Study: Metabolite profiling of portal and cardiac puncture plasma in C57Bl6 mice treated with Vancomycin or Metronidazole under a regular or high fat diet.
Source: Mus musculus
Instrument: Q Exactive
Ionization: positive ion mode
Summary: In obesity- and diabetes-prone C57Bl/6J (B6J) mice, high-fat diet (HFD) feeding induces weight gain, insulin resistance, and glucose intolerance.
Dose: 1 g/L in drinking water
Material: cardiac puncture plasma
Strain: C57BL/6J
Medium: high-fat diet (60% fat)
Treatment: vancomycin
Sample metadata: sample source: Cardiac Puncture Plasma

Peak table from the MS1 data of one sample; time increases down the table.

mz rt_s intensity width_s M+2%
449.282 390 1.8e6 5 -
156.137 390 5.0e5 4 -
218.047 390 2.3e5 4 -
409.288 391 1.6e6 6 -
171.148 391 1.1e6 5 -
272.206 391 8.2e5 5 -
128.106 391 3.8e5 7 -
373.123 391 2.2e5 3 -
214.154 391 6.4e5 4 -
100.111 391 7.9e5 3 -
101.070 391 7.3e5 12 -
90.976 391 4.8e5 4 -
146.153 391 4.5e5 3 -
156.101 391 4.2e5 6 -
106.823 391 3.3e5 6 -
75.099 391 3.2e5 17 -
87.055 391 2.2e5 9 -
427.324 392 7.1e5 7 -
140.999 392 3.2e5 20 -
394.182 392 7.6e5 5 29
102.127 392 1.3e6 15 -
399.305 392 8.7e5 3 -
136.047 393 2.5e6 1 -
118.064 393 2.4e5 10 -
338.139 393 1.8e5 4 -
200.073 393 8.7e5 3 -
201.068 394 3.4e5 3 -
289.045 394 6.3e5 2 40
158.153 394 3.6e5 4 -
160.132 394 3.3e5 3 -
357.345 394 2.8e5 3 -
456.402 394 2.0e5 3 -
354.297 394 1.9e5 2 -
204.058 394 1.8e5 4 -
520.330 394 8.2e5 4 6
115.063 394 7.8e5 3 -
86.071 394 4.3e5 3 -
790.566 395 2.0e6 3 -
249.105 395 1.1e6 3 -
354.182 395 1.2e6 2 2
790.603 395 9.5e5 2 12
489.223 395 3.7e5 2 -
376.164 395 2.2e5 4 -
604.350 395 7.0e5 5 9
173.070 396 2.1e6 3 -
280.073 396 3.6e5 4 -
415.300 396 3.3e5 3 -
766.568 396 2.5e6 4 -
766.602 396 3.4e5 3 -
86.948 397 2.3e5 1 -
86.948 397 4.2e5 2 -
794.597 397 2.1e6 4 -
89.617 397 2.9e5 2 -
87.060 398 5.0e5 1 -
89.615 398 2.0e5 2 -
427.386 398 1.9e5 3 -
794.560 398 2.7e5 4 -
146.091 398 2.7e5 4 -
796.576 399 2.7e6 4 -
792.582 399 1.0e6 4 -
159.091 399 5.1e5 3 -
227.077 399 2.0e5 2 -
249.059 399 1.9e5 3 -
87.060 399 1.9e6 2 -
87.173 399 4.8e5 2 -
792.545 399 3.6e5 3 -
146.059 399 2.3e5 3 -
796.612 399 8.6e5 5 -
793.585 399 5.4e5 4 -
87.060 400 2.6e6 3 -
195.639 400 4.5e5 3 -
779.536 400 1.8e5 2 -
195.889 400 1.9e5 3 -
234.068 400 2.7e6 3 5
428.371 400 7.5e5 3 -
87.396 401 2.5e6 1 -
87.508 401 1.4e6 1 -
768.547 401 6.2e5 3 -
778.531 401 3.1e5 3 -
426.355 401 1.7e6 3 -
74.096 401 1.4e6 5 -
798.589 401 5.4e5 5 -
87.172 401 5.0e5 2 -
196.142 401 2.1e5 2 -
329.314 401 2.0e5 2 -
87.174 402 2.0e6 3 -
742.570 402 6.1e5 3 -
87.172 402 1.2e6 3 -
87.619 402 5.9e5 1 -
87.621 402 4.9e5 1 -
301.119 402 2.5e5 3 -
84.282 402 7.7e5 1 -
196.646 402 6.0e5 3 -
209.091 402 3.1e5 3 -
196.897 402 2.3e5 3 -
429.315 402 2.4e6 3 -
87.733 402 2.5e5 2 -
84.393 403 8.2e5 1 -
770.561 403 7.1e5 5 -
87.622 403 5.3e5 2 -
